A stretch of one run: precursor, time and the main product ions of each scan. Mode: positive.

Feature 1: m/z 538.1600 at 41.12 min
{521.1483, 100}
{505.1452, 39}
{520.0673, 30}
{283.0509, 12}
{281.0401, 11}
{504.1467, 8}
{282.0465, 6}

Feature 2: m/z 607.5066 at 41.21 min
{551.3669, 100}
{279.2534, 25}
{495.2927, 10}
{552.3738, 4}
{589.5187, 4}

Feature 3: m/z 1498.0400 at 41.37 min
{766.6160, 100}
{732.6732, 67}
{792.6677, 36}
{706.6072, 20}
{746.5936, 16}
{782.6794, 12}
{716.6281, 10}
{780.7133, 8}
{1439.1589, 7}
{718.6450, 7}
{806.7151, 6}
{690.6970, 5}
{720.8431, 4}
{793.5814, 4}
{915.6757, 4}
{808.7539, 4}
{949.7505, 3}
{767.5719, 3}
{975.7958, 3}
{705.7848, 3}
{719.5626, 2}
{1315.2345, 2}

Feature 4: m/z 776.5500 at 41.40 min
{391.2701, 100}
{390.2932, 70}
{392.2820, 58}
{386.2703, 34}
{758.5739, 31}
{387.2827, 24}
{385.2699, 19}
{591.5674, 10}
{635.5554, 10}
{184.0176, 4}
{607.5175, 3}
{577.5275, 2}
{293.3015, 2}

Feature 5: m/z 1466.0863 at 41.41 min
{719.6089, 100}
{720.5874, 81}
{747.6191, 67}
{746.6353, 58}
{718.6067, 48}
{693.5842, 47}
{692.5797, 44}
{748.5919, 44}
{733.6401, 31}
{773.7054, 29}
{694.6665, 27}
{734.6646, 25}
{774.6833, 25}
{761.6130, 25}
{732.6569, 24}
{1407.2314, 22}
{760.5870, 17}
{772.6927, 15}
{749.7590, 10}
{930.7676, 10}
{758.9319, 8}
{762.6816, 8}

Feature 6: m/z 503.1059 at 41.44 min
{149.0446, 100}
{299.0611, 97}
{344.9757, 65}
{281.0507, 55}
{167.0551, 36}
{359.0273, 21}
{221.0840, 20}
{415.0357, 18}
{239.0946, 12}
{341.0170, 8}
{326.9658, 7}
{91.0573, 7}
{324.9858, 4}
{264.2680, 3}
{283.0291, 2}

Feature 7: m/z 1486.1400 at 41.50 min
{718.6238, 100}
{768.6222, 85}
{719.6204, 80}
{767.6216, 57}
{766.6332, 48}
{720.6332, 47}
{693.6007, 45}
{794.6571, 44}
{793.6370, 42}
{692.6074, 35}
{694.6108, 28}
{1427.1178, 22}
{792.6147, 21}
{782.6490, 19}
{732.6859, 13}
{744.7322, 13}
{733.6672, 12}
{781.7026, 11}
{742.6205, 10}
{807.7267, 9}
{769.6200, 9}
{780.6799, 8}

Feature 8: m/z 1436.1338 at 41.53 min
{718.6370, 100}
{732.6476, 15}
{719.6164, 15}
{744.6335, 11}
{692.6777, 9}
{720.6393, 8}
{901.6688, 8}
{717.6432, 8}
{716.6217, 6}
{1377.1411, 5}
{746.6632, 2}

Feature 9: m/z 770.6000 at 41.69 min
{727.4921, 100}
{184.0212, 85}
{629.5530, 26}
{185.0121, 21}
{647.5220, 10}
{186.0026, 7}
{386.2517, 5}
{505.2458, 4}
{728.1581, 4}

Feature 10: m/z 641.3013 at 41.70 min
{585.4106, 100}
{624.2021, 87}
{267.2094, 61}
{339.9532, 19}
{529.3589, 11}
{303.1843, 9}
{570.5010, 7}
{584.4327, 7}
{622.9113, 5}
{586.1351, 4}
{249.1780, 4}
{571.5743, 3}
{624.8032, 2}

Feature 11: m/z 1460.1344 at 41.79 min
{718.6343, 100}
{742.6205, 65}
{768.6520, 55}
{692.6162, 41}
{744.6437, 17}
{716.5875, 12}
{756.6414, 10}
{732.6084, 9}
{1401.1562, 9}
{925.6887, 8}
{782.6465, 6}
{743.6132, 5}
{717.6808, 5}
{693.6614, 5}
{767.7079, 5}
{706.6828, 4}
{901.7227, 4}
{951.7906, 4}
{769.6841, 3}
{875.7642, 2}
{694.5813, 2}
{730.5906, 2}

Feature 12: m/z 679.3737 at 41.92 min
{323.3111, 100}
{662.3451, 71}
{321.9810, 34}
{305.2897, 15}
{661.6087, 10}
{623.4258, 9}
{184.0299, 2}
{567.3989, 2}
{662.9980, 2}

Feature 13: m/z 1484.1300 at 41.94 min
{768.6725, 100}
{718.5890, 92}
{766.6074, 68}
{716.5858, 49}
{742.6301, 41}
{692.6630, 23}
{792.6343, 20}
{780.6864, 12}
{732.6663, 11}
{730.5992, 10}
{1425.1559, 10}
{949.6716, 9}
{782.6887, 8}
{794.7255, 8}
{767.4443, 6}
{717.6893, 5}
{951.7986, 5}
{756.6840, 4}
{690.6107, 4}
{899.6749, 4}
{901.7675, 3}
{806.6375, 3}

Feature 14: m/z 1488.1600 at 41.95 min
{769.6229, 100}
{719.6299, 80}
{770.6632, 67}
{768.6117, 57}
{720.6111, 52}
{718.6263, 45}
{746.6307, 18}
{744.6261, 17}
{783.7511, 16}
{742.6157, 16}
{1429.1459, 16}
{733.6304, 13}
{784.6652, 11}
{953.7135, 10}
{732.7313, 9}
{716.5892, 8}
{782.7039, 8}
{795.6727, 7}
{734.7120, 7}
{902.7756, 7}
{772.6790, 6}
{952.7494, 6}

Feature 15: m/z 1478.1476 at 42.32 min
{718.6111, 100}
{760.6031, 69}
{774.6277, 13}
{732.6121, 11}
{943.6733, 10}
{744.5909, 8}
{719.6370, 5}
{734.5974, 5}
{1419.1057, 5}
{717.8635, 5}
{901.6766, 3}
{759.5856, 2}
{761.6039, 2}

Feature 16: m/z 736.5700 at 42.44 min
{184.0146, 100}
{185.0117, 28}
{378.2704, 23}
{186.0103, 12}
{359.2444, 7}
{718.5566, 5}

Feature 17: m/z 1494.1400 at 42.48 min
{760.6058, 100}
{734.6084, 89}
{774.6349, 15}
{748.6237, 13}
{943.6934, 6}
{1435.1309, 6}
{917.6442, 5}
{761.6307, 5}
{733.8264, 4}
{762.5759, 2}
{735.5946, 2}

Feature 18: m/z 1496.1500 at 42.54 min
{761.5995, 100}
{735.5914, 91}
{760.6097, 58}
{762.5972, 55}
{734.5648, 54}
{736.5884, 54}
{775.6152, 15}
{749.5786, 14}
{1437.0457, 13}
{776.5961, 10}
{748.5835, 9}
{774.6382, 8}
{750.6591, 8}
{944.6992, 6}
{945.6621, 6}
{918.6351, 5}
{919.7010, 3}
{943.6143, 2}

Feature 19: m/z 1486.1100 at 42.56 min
{768.6478, 100}
{718.6071, 89}
{744.6351, 21}
{794.6338, 16}
{782.6548, 15}
{732.6614, 13}
{692.5986, 11}
{742.6085, 11}
{1427.1615, 9}
{951.6746, 8}
{901.7909, 7}
{769.6982, 5}
{767.7672, 4}
{770.5967, 3}
{719.6589, 3}
{716.6654, 2}
{758.7239, 2}

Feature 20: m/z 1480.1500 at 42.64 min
{719.5776, 100}
{761.5946, 69}
{720.5740, 60}
{718.5891, 57}
{760.6088, 52}
{762.6073, 38}
{746.6887, 33}
{745.5914, 28}
{734.5917, 23}
{744.6958, 20}
{735.6542, 20}
{1421.1189, 14}
{775.6117, 12}
{944.6669, 12}
{736.6049, 10}
{733.6127, 10}
{945.7839, 9}
{732.6965, 8}
{776.7336, 7}
{774.6464, 6}
{759.6364, 6}
{943.8702, 6}

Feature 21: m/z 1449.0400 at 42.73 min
{745.6875, 100}
{744.7018, 81}
{901.7639, 51}
{718.6154, 51}
{705.7074, 41}
{704.6752, 33}
{760.7717, 26}
{743.6243, 25}
{731.7046, 24}
{719.7742, 24}
{730.8915, 19}
{706.5488, 18}
{716.6493, 17}
{715.9777, 12}
{774.8208, 11}
{888.5848, 11}
{927.8466, 10}
{943.8621, 9}
{1390.4219, 8}
{733.7141, 8}
{688.6663, 8}
{886.6987, 8}

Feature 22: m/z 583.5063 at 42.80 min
{279.2361, 100}
{565.5156, 33}
{527.3557, 23}
{269.1974, 17}
{491.5034, 16}
{285.1783, 15}
{509.4898, 9}
{277.2010, 8}
{203.1150, 8}
{287.2234, 6}
{267.1708, 6}
{261.2377, 5}
{425.4829, 5}
{547.5805, 5}
{201.1435, 4}
{271.2812, 4}
{185.1283, 4}
{471.4425, 3}
{135.1057, 3}
{303.2373, 3}
{161.1064, 3}
{493.5493, 3}

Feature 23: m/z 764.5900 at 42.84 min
{184.0096, 100}
{186.0144, 52}
{185.0119, 49}
{187.0179, 13}
{623.5456, 12}
{705.5144, 7}
{721.5516, 3}
{609.5585, 3}
{187.9647, 2}

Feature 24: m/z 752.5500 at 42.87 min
{391.2661, 100}
{365.2531, 66}
{390.2678, 61}
{392.2631, 58}
{734.5646, 52}
{364.2633, 48}
{388.2870, 33}
{366.2689, 31}
{362.2650, 26}
{389.2906, 25}
{611.5613, 21}
{387.2781, 17}
{363.2748, 17}
{361.2811, 14}
{610.6022, 3}
{267.2710, 2}
{393.0040, 2}

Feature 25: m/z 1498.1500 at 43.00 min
{762.6552, 100}
{736.6167, 87}
{763.6429, 63}
{735.6229, 62}
{761.6367, 61}
{737.6884, 57}
{764.6600, 28}
{734.6618, 23}
{760.6317, 23}
{738.6139, 22}
{776.6478, 12}
{1439.2042, 12}
{750.7291, 11}
{777.7250, 9}
{775.6624, 8}
{751.7188, 7}
{749.6073, 7}
{919.7590, 6}
{920.7996, 5}
{946.7074, 4}
{778.7513, 3}
{774.7153, 3}

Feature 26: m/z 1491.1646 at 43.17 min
{760.6234, 100}
{943.6787, 77}
{731.6346, 75}
{730.6123, 33}
{761.6807, 31}
{774.6389, 11}
{787.6500, 7}
{745.7653, 7}
{786.6815, 7}
{705.6405, 6}
{744.7418, 6}
{704.6511, 6}
{1432.2516, 5}
{944.6415, 5}
{775.6703, 4}
{914.8169, 3}
{969.7778, 3}

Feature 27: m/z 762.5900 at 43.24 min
{184.0457, 100}
{185.0329, 32}
{186.0399, 12}

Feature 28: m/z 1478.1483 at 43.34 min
{718.5911, 100}
{760.6210, 72}
{744.6171, 17}
{774.6040, 14}
{732.7114, 11}
{943.7383, 9}
{1419.2262, 8}
{734.6078, 8}
{761.6484, 6}
{717.8624, 6}
{786.6271, 5}
{692.5837, 5}
{901.8143, 3}
{716.5820, 2}
{762.8513, 2}
{758.7844, 2}

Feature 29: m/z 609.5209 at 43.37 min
{279.2234, 100}
{355.0559, 35}
{591.5612, 31}
{305.2585, 24}
{553.4263, 9}
{311.3058, 8}
{285.2354, 6}
{277.2065, 6}
{279.8483, 5}
{269.2144, 5}
{261.1788, 5}
{517.5238, 5}
{281.2685, 5}
{535.6039, 5}
{592.4606, 5}
{267.1577, 4}
{287.2870, 4}
{201.1180, 4}
{573.6498, 4}
{199.1706, 4}
{148.9810, 4}
{215.1773, 3}

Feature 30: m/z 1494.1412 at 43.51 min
{760.6240, 100}
{734.5863, 88}
{774.6190, 13}
{748.6351, 12}
{1435.1682, 6}
{943.6847, 6}
{917.7078, 6}
{761.7062, 3}
{735.2278, 3}

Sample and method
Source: Homo sapiens
Instrument: LTQ Orbitrap Velos
Study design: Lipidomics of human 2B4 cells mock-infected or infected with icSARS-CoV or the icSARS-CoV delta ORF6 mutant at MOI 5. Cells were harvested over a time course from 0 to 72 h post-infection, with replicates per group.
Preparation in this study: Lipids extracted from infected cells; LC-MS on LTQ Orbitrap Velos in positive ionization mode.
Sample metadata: method: lipidomics, positive ionization, LTQ Orbitrap Velos; treatment: icSARS-CoV delta ORF6 mutant infection; dose: MOI 5; strain: 2B4; time: 60 h post-infection; material: cells
Dataset: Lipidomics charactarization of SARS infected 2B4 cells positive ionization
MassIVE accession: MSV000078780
